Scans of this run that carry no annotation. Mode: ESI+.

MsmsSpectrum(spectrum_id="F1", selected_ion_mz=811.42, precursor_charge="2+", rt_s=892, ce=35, peaks=[(308.10,28),(421.21,21),(666.13,187),(666.89,73),(680.13,650),(681.04,102),(722.64,127),(723.47,73),(727.79,56),(728.56,28),(736.63,1000),(737.44,202),(780.25,26),(788.16,129),(788.97,34),(793.26,64),(794.04,50),(994.49,48),(995.52,35),(1065.41,81),(1066.40,70),(1164.45,141),(1165.48,199),(1166.50,57),(1221.46,89),(1222.47,111),(1223.57,39)])

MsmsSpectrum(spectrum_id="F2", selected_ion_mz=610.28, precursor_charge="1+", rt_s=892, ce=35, peaks=[(174.18,27),(192.23,24),(195.14,186),(224.23,28),(236.16,93),(336.28,24),(365.16,125),(366.19,54),(368.13,123),(369.16,30),(397.16,1000),(398.23,239),(434.23,27),(436.19,143),(437.18,26),(448.18,975),(449.16,247),(577.18,268),(578.33,80),(591.23,22),(592.19,32)])

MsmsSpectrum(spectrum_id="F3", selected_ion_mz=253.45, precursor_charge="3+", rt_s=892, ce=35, peaks=[(135.34,227),(136.24,287),(137.20,68),(139.25,68),(141.40,126),(149.22,123),(150.88,80),(178.93,52),(180.32,149),(194.23,48),(194.99,128),(197.22,155),(199.13,153),(208.22,685),(209.24,185),(211.29,143),(212.12,71),(217.13,61),(220.25,166),(221.39,88),(223.20,247),(225.26,518),(226.20,88),(230.00,62),(235.17,1000),(236.00,236),(247.21,56),(328.36,135)])

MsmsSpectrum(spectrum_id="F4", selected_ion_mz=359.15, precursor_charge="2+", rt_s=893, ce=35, peaks=[(165.08,134),(336.25,1000),(350.61,23),(492.19,71),(536.07,275),(537.11,37)])

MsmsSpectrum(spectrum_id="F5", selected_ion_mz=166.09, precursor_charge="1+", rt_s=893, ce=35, peaks=[(120.12,1000),(149.00,52)])

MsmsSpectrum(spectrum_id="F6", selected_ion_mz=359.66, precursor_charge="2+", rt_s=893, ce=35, peaks=[(147.14,20),(165.14,153),(246.81,23),(336.30,1000),(337.25,23),(350.55,41),(492.21,59),(536.13,227),(537.12,67)])

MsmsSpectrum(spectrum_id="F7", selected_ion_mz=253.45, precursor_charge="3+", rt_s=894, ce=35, peaks=[(86.36,126),(105.12,112),(136.09,1000),(137.88,116),(149.21,193),(156.04,126),(160.95,97),(197.27,238),(205.11,165),(208.16,390),(209.00,288),(212.17,123),(213.75,564),(221.26,114),(224.50,94),(229.59,97),(233.10,97),(235.29,653),(236.21,234),(236.86,192),(242.89,149),(243.84,316),(260.23,106),(328.32,530),(351.48,144),(371.21,183),(373.13,155),(389.24,165)])

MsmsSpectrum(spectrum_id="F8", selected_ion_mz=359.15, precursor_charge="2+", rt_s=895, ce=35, peaks=[(147.16,20),(165.12,152),(246.55,21),(336.23,1000),(350.50,22),(492.21,65),(536.11,274),(537.07,39)])

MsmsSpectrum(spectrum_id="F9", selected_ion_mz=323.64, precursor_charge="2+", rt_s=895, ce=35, peaks=[(165.11,131),(268.26,52),(300.64,1000),(421.23,82),(465.08,183)])

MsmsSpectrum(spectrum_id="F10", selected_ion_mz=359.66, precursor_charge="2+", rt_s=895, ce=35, peaks=[(147.14,22),(165.11,146),(246.81,20),(336.37,1000),(337.25,33),(350.66,32),(492.23,60),(536.13,226),(537.08,61)])

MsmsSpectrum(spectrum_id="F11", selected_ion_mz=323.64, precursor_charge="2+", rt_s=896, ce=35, peaks=[(165.14,145),(268.27,60),(300.69,1000),(421.20,85),(465.08,200)])

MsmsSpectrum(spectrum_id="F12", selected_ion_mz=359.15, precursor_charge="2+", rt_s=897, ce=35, peaks=[(147.10,20),(165.05,167),(246.60,29),(336.24,1000),(492.15,65),(536.09,280),(537.16,46)])

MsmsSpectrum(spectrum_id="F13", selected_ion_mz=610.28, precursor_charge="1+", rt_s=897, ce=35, peaks=[(174.20,39),(192.16,21),(195.07,182),(224.26,28),(236.12,101),(336.11,29),(365.20,129),(366.24,54),(368.15,123),(369.29,26),(397.20,976),(398.24,236),(404.27,21),(413.25,22),(434.25,33),(436.10,133),(437.21,27),(448.15,1000),(449.16,231),(577.26,235),(578.33,78),(591.21,28),(592.30,29)])

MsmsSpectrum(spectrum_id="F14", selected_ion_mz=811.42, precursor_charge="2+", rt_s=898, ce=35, peaks=[(308.31,34),(456.15,22),(666.11,243),(666.99,51),(671.15,22),(680.05,666),(680.97,97),(722.62,181),(723.50,37),(727.87,70),(736.57,1000),(737.44,152),(788.06,160),(788.94,34),(792.77,30),(793.57,71),(994.37,40),(995.42,32),(1065.36,75),(1066.47,61),(1164.46,189),(1165.47,140),(1166.52,48),(1221.51,108),(1222.51,77),(1223.51,26)])

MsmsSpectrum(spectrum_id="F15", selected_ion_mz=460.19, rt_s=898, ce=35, peaks=[(313.11,1000),(331.16,75)])

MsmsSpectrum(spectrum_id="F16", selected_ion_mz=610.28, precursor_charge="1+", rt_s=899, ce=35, peaks=[(174.11,34),(192.19,23),(195.09,189),(224.32,26),(236.23,103),(336.17,28),(365.21,140),(366.30,61),(368.24,116),(369.33,28),(397.26,1000),(398.31,246),(434.22,31),(436.12,113),(437.12,21),(448.19,958),(449.28,236),(577.27,227),(578.35,72),(591.32,24),(592.32,35)])

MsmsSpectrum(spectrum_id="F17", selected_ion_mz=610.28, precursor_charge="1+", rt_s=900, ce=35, peaks=[(174.14,28),(192.21,23),(195.12,178),(224.14,26),(236.20,102),(336.32,27),(337.26,21),(348.19,26),(365.22,127),(366.22,44),(368.26,114),(369.18,29),(397.23,1000),(398.24,239),(404.27,20),(434.16,32),(436.12,131),(437.19,26),(448.17,979),(449.20,248),(577.23,253),(578.38,85),(591.29,21),(592.29,33)])

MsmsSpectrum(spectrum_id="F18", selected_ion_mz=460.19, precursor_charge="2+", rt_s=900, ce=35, peaks=[(313.15,1000),(331.10,70)])

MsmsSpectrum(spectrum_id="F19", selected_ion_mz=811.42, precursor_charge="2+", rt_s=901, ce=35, peaks=[(308.19,44),(533.38,28),(666.05,235),(667.00,46),(671.05,26),(680.06,610),(680.94,197),(722.30,53),(723.11,160),(727.74,59),(728.51,33),(736.63,1000),(737.39,302),(788.14,142),(788.85,61),(793.12,50),(793.98,66),(994.42,60),(995.52,29),(1065.36,48),(1066.42,64),(1067.46,29),(1164.49,152),(1165.48,227),(1166.40,53),(1221.45,83),(1222.50,90),(1223.50,35)])

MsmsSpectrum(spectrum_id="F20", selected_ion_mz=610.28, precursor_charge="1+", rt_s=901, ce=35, peaks=[(174.17,37),(195.11,167),(224.18,33),(236.24,78),(336.22,24),(348.21,23),(365.24,128),(366.18,57),(368.19,98),(369.29,25),(380.26,21),(397.24,967),(398.31,236),(434.24,26),(436.09,126),(437.21,27),(448.23,1000),(449.23,230),(577.26,237),(578.24,83),(591.26,28),(592.21,30)])

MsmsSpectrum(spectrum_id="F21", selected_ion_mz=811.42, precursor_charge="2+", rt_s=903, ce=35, peaks=[(308.20,27),(456.20,20),(657.63,20),(665.74,84),(666.42,160),(671.88,24),(680.07,649),(680.98,128),(722.37,79),(723.02,133),(727.69,57),(728.55,32),(736.63,1000),(737.43,216),(787.78,64),(788.47,146),(793.12,56),(793.97,88),(994.34,38),(995.44,35),(1065.45,92),(1066.43,78),(1164.49,184),(1165.47,166),(1166.49,44),(1221.46,84),(1222.51,80),(1223.47,36)])

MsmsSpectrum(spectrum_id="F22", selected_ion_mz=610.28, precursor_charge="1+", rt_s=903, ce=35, peaks=[(174.15,42),(192.20,22),(195.11,169),(224.17,23),(236.14,75),(336.24,22),(365.20,125),(366.31,58),(368.14,100),(369.27,26),(397.17,980),(398.22,206),(434.27,31),(436.08,140),(437.14,29),(448.15,1000),(449.23,248),(577.24,221),(578.27,79),(592.24,30)])

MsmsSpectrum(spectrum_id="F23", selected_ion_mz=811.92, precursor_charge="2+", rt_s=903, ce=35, peaks=[(308.13,28),(666.23,212),(667.04,90),(671.59,27),(679.81,131),(680.51,813),(681.43,75),(722.83,178),(723.49,109),(728.03,76),(736.78,1000),(737.49,437),(788.51,231),(789.41,27),(793.25,57),(794.03,73),(994.31,38),(995.41,54),(996.41,27),(1065.41,49),(1066.46,91),(1067.42,34),(1164.48,94),(1165.45,210),(1166.48,97),(1221.51,51),(1222.54,122),(1223.55,49)])

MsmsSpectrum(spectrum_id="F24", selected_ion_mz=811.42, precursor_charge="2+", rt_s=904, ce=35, peaks=[(308.19,31),(456.08,22),(538.28,20),(611.46,22),(666.04,234),(666.94,49),(671.26,25),(680.03,684),(680.83,121),(722.59,174),(723.45,46),(727.64,71),(728.55,24),(736.55,1000),(737.38,177),(788.12,168),(788.90,29),(793.47,89),(994.41,44),(995.43,25),(1065.44,105),(1066.42,64),(1164.46,245),(1165.50,126),(1166.51,47),(1221.51,111),(1222.49,91)])

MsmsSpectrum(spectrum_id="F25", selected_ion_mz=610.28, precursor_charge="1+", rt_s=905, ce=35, peaks=[(174.31,34),(192.23,28),(195.23,175),(224.16,28),(236.24,88),(348.24,25),(365.21,155),(366.24,67),(368.29,119),(369.32,25),(397.23,1000),(398.21,261),(404.20,23),(413.33,25),(434.13,26),(436.10,132),(437.27,29),(448.20,976),(449.20,254),(577.20,249),(578.27,93),(591.22,24),(592.31,32)])

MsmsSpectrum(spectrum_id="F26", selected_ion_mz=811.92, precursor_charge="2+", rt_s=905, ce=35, peaks=[(308.19,47),(658.08,24),(666.24,215),(667.07,106),(671.99,30),(680.21,672),(680.95,374),(722.80,190),(723.42,88),(728.15,100),(728.90,24),(736.80,1000),(737.51,498),(788.29,141),(788.97,135),(793.69,118),(794.44,37),(994.40,35),(995.41,52),(1065.45,71),(1066.46,116),(1067.44,40),(1164.46,117),(1165.48,267),(1166.43,117),(1221.55,67),(1222.51,127),(1223.47,66)])

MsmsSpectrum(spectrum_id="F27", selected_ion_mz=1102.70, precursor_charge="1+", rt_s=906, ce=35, peaks=[(339.21,115),(357.37,39),(485.23,204),(486.25,190),(487.20,77),(504.31,55),(505.37,37),(535.46,30),(536.22,61),(607.20,81),(608.23,134),(620.31,38),(633.25,49),(638.33,47),(647.48,185),(648.40,270),(665.21,771),(666.28,1000),(860.37,51),(875.44,31),(892.37,91),(893.33,84),(971.54,60),(989.33,110),(1012.50,32),(1044.28,343),(1083.87,67),(1084.55,315)])

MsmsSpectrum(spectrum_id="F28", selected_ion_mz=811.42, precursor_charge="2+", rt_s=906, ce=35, peaks=[(308.17,27),(611.47,27),(666.04,238),(666.95,56),(680.14,706),(680.97,142),(722.73,180),(723.55,51),(727.57,51),(728.51,27),(736.61,1000),(737.46,209),(780.42,23),(788.17,196),(789.09,35),(792.61,26),(793.29,45),(793.98,48),(994.35,38),(995.45,42),(1065.35,77),(1066.45,64),(1164.54,170),(1165.45,158),(1166.44,65),(1221.57,100),(1222.53,78),(1223.57,42)])

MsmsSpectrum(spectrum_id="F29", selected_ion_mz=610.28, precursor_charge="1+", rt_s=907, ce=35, peaks=[(174.19,42),(192.16,26),(195.11,157),(196.14,22),(224.18,28),(236.20,87),(336.19,35),(337.30,25),(348.28,23),(365.23,115),(366.33,57),(368.16,129),(369.25,24),(380.18,24),(397.22,980),(398.30,304),(434.23,21),(436.13,156),(437.14,27),(448.12,1000),(449.18,240),(577.24,227),(578.21,112),(591.25,25),(592.17,39)])

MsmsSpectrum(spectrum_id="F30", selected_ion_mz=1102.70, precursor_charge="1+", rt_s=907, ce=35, peaks=[(339.10,61),(340.24,74),(391.30,49),(392.06,24),(485.23,146),(486.28,295),(487.25,68),(504.27,48),(505.27,46),(536.28,25),(580.10,24),(599.33,27),(607.27,140),(608.24,110),(647.21,194),(648.30,218),(649.16,25),(665.19,715),(666.21,1000),(892.92,103),(893.60,31),(931.62,25),(971.44,85),(989.33,56),(1043.52,83),(1044.46,236),(1083.96,54),(1084.65,347)])

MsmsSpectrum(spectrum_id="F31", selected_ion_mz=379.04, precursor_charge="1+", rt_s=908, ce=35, peaks=[(309.98,1000),(310.94,966)])

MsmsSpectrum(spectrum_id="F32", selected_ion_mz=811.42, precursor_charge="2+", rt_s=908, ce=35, peaks=[(308.21,30),(666.09,221),(666.93,38),(680.07,658),(680.97,102),(714.75,22),(722.67,182),(723.45,23),(727.65,51),(728.52,44),(736.59,1000),(737.42,152),(780.36,25),(788.11,168),(788.89,37),(792.98,68),(793.78,35),(994.32,37),(995.40,31),(1065.42,94),(1066.42,58),(1164.47,176),(1165.48,147),(1166.48,49),(1221.51,106),(1222.51,88),(1223.47,25)])

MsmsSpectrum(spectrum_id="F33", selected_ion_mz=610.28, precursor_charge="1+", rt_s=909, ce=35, peaks=[(174.17,26),(192.22,25),(195.21,159),(224.30,35),(236.15,81),(365.16,129),(366.19,54),(368.12,119),(397.20,959),(398.30,225),(434.35,32),(436.15,124),(437.13,24),(448.18,1000),(449.19,206),(577.25,225),(578.31,61),(591.21,24),(592.22,36)])

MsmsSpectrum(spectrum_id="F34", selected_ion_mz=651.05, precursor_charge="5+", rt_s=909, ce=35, peaks=[(279.72,232),(601.85,151),(613.80,163),(622.82,174),(624.29,188),(628.19,271),(629.98,481),(633.59,629),(635.47,236),(636.74,253),(637.38,610),(638.90,684),(742.13,268),(744.73,194),(753.80,167),(754.73,167),(756.12,199),(765.38,171),(766.35,182),(774.61,152),(784.38,207),(788.97,237),(791.58,173),(796.16,262),(875.91,161),(898.88,1000),(899.79,583),(956.52,318)])

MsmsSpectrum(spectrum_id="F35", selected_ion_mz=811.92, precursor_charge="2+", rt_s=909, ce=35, peaks=[(308.21,26),(666.15,224),(667.00,126),(671.96,26),(680.20,624),(680.82,240),(681.45,92),(722.78,182),(723.60,96),(728.04,104),(728.90,34),(736.79,1000),(737.50,464),(780.34,26),(788.53,217),(793.27,61),(794.03,83),(994.48,29),(995.49,43),(1065.33,52),(1066.42,102),(1067.53,49),(1164.42,89),(1165.44,253),(1166.46,115),(1221.68,64),(1222.57,114),(1223.47,81)])

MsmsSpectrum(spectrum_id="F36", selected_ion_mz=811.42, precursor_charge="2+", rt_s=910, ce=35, peaks=[(308.25,41),(421.24,23),(456.26,21),(665.82,84),(666.53,156),(680.08,688),(681.01,151),(722.65,177),(723.65,39),(727.86,90),(736.57,1000),(737.45,182),(787.77,69),(788.38,111),(789.25,24),(793.06,77),(793.87,30),(994.42,38),(995.45,23),(1065.49,64),(1066.48,54),(1164.49,198),(1165.47,129),(1166.43,50),(1221.53,86),(1222.51,76),(1223.38,26),(1359.26,21)])

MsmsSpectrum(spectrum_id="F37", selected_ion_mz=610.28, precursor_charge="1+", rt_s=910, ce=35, peaks=[(174.18,33),(192.25,25),(195.08,168),(224.27,32),(236.23,94),(336.21,25),(365.23,141),(366.29,47),(368.15,137),(369.14,30),(397.18,941),(398.21,233),(404.21,21),(434.28,27),(436.06,148),(437.21,30),(448.20,1000),(449.18,217),(577.23,236),(578.24,84),(592.22,34)])

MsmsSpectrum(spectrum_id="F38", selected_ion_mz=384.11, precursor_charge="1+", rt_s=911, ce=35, peaks=[(252.15,1000)])

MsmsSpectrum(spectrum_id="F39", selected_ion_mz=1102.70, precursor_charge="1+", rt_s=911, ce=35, peaks=[(339.17,42),(372.15,38),(391.09,42),(392.23,45),(485.28,125),(486.28,137),(487.16,31),(504.19,24),(505.22,28),(537.18,22),(607.20,49),(608.20,110),(633.07,50),(647.35,148),(648.32,172),(665.24,684),(666.21,1000),(746.46,33),(858.35,25),(873.88,41),(891.36,21),(892.13,22),(893.40,95),(971.63,28),(989.23,83),(1044.28,309),(1084.50,313)])

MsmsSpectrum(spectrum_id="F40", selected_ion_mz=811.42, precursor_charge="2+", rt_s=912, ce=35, peaks=[(308.27,39),(657.52,25),(666.13,229),(667.00,31),(671.32,23),(679.76,376),(680.47,395),(722.37,110),(723.06,116),(727.73,68),(728.58,25),(736.54,1000),(737.38,135),(780.33,24),(788.08,154),(788.86,37),(793.16,87),(793.89,35),(994.41,53),(995.48,28),(1065.43,101),(1066.46,55),(1164.48,223),(1165.48,146),(1166.43,43),(1221.53,108),(1222.50,64),(1223.48,31)])

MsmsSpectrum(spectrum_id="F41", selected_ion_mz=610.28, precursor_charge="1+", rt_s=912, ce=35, peaks=[(174.06,37),(195.13,201),(224.25,30),(236.23,98),(336.13,26),(348.17,20),(365.18,138),(366.17,52),(368.15,114),(380.24,21),(397.18,946),(398.19,255),(413.28,26),(434.23,24),(436.20,130),(437.15,25),(448.21,1000),(449.17,234),(577.24,246),(578.21,75),(591.27,26),(592.31,27)])

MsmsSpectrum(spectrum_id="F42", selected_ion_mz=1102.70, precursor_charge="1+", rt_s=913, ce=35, peaks=[(338.93,66),(340.11,38),(372.37,33),(373.18,27),(391.33,55),(392.23,38),(485.27,163),(486.24,153),(487.25,83),(504.19,49),(505.39,32),(514.89,25),(536.17,32),(607.25,137),(608.29,65),(633.12,54),(647.33,167),(648.23,211),(665.21,794),(666.29,1000),(713.39,39),(745.52,38),(834.40,47),(892.37,113),(893.40,29),(971.35,78),(1044.25,254),(1084.56,350)])

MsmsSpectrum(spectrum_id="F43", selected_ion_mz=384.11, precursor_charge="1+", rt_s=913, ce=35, peaks=[(252.09,1000)])

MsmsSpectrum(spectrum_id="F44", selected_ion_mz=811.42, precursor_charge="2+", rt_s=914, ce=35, peaks=[(308.15,26),(666.10,199),(667.01,44),(671.38,33),(679.72,321),(680.47,446),(681.44,38),(722.61,153),(723.41,35),(727.70,54),(728.53,36),(736.57,1000),(737.40,130),(788.09,152),(788.98,35),(793.24,75),(794.06,44),(994.33,36),(995.49,26),(1065.37,86),(1066.41,65),(1067.49,21),(1164.45,178),(1165.42,146),(1166.44,49),(1221.49,109),(1222.51,71),(1223.50,30)])

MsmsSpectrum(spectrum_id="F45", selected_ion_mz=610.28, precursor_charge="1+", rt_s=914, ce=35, peaks=[(174.08,35),(195.14,158),(196.27,25),(224.08,31),(236.21,95),(336.22,24),(365.23,152),(366.28,50),(368.21,95),(369.28,22),(380.26,26),(397.25,1000),(398.29,236),(413.15,22),(434.21,34),(436.11,136),(437.20,32),(448.18,987),(449.30,216),(577.20,234),(578.24,88),(592.13,37)])

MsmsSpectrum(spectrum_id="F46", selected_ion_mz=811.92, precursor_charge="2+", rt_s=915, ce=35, peaks=[(308.34,40),(666.23,221),(667.02,91),(671.98,27),(680.24,631),(681.03,271),(722.28,32),(723.01,196),(723.94,27),(727.76,48),(728.53,67),(736.77,1000),(737.48,402),(788.51,209),(789.45,23),(793.28,58),(794.09,86),(994.46,24),(995.41,51),(1065.56,69),(1066.43,94),(1067.44,43),(1164.49,108),(1165.48,253),(1166.47,98),(1221.50,56),(1222.46,139),(1223.46,61)])

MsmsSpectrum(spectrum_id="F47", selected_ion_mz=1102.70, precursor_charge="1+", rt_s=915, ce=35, peaks=[(339.26,56),(357.20,30),(391.23,65),(485.22,70),(486.17,177),(487.03,81),(504.25,36),(536.23,41),(607.44,82),(608.37,105),(632.50,33),(633.31,28),(638.28,57),(647.19,140),(648.33,216),(665.22,921),(666.34,1000),(746.34,30),(834.56,39),(874.49,28),(875.26,32),(876.18,30),(891.53,32),(893.40,65),(971.33,40),(989.20,46),(1044.45,260),(1084.54,268)])

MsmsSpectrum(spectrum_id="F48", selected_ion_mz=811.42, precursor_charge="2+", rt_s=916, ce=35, peaks=[(308.14,39),(538.20,21),(666.09,221),(666.93,39),(671.33,35),(679.78,342),(680.47,484),(722.65,169),(723.46,40),(727.73,56),(728.54,28),(736.57,1000),(737.46,185),(787.81,60),(788.50,126),(793.14,71),(793.92,46),(994.36,55),(995.37,25),(1065.42,98),(1066.47,53),(1164.48,176),(1165.50,134),(1166.52,47),(1221.40,88),(1222.47,85),(1223.49,27)])

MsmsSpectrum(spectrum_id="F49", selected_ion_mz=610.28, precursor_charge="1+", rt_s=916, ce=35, peaks=[(174.26,32),(192.12,23),(195.13,186),(224.14,29),(236.17,100),(336.13,25),(365.22,136),(366.30,46),(368.22,125),(369.21,20),(397.19,976),(398.19,214),(404.22,22),(434.14,28),(436.08,135),(437.19,22),(448.17,1000),(449.16,211),(577.24,236),(578.28,84),(591.22,21),(592.21,27)])

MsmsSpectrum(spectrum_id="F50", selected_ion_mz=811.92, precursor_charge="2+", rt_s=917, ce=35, peaks=[(308.19,27),(665.99,94),(666.64,245),(671.66,24),(680.20,650),(680.96,325),(722.55,43),(723.16,200),(728.03,80),(736.78,1000),(737.50,443),(788.30,189),(789.05,111),(793.54,125),(794.38,41),(994.33,26),(995.43,56),(1065.38,60),(1066.42,104),(1067.45,38),(1164.45,107),(1165.53,243),(1166.54,107),(1167.51,27),(1221.49,63),(1222.44,115),(1223.54,70),(1359.56,25)])

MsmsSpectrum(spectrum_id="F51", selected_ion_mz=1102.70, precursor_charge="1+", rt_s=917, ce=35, peaks=[(339.06,95),(340.11,31),(373.14,35),(391.45,34),(457.21,30),(485.37,145),(486.26,123),(487.20,30),(504.25,45),(505.25,40),(514.21,31),(536.33,31),(598.32,41),(607.31,113),(608.22,88),(647.22,130),(648.22,275),(665.25,773),(666.37,1000),(835.43,52),(860.42,34),(875.28,35),(892.55,80),(893.26,121),(971.37,50),(1044.31,371),(1074.37,53),(1084.55,399)])

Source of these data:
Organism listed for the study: Spinacia oleracea
Instrument: LTQ-FT (Thermo Fisher Scientific)
Sample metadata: tissue: leaf; treatment: normal film; organism: Spinacia oleracea; cultivar: Kanaji
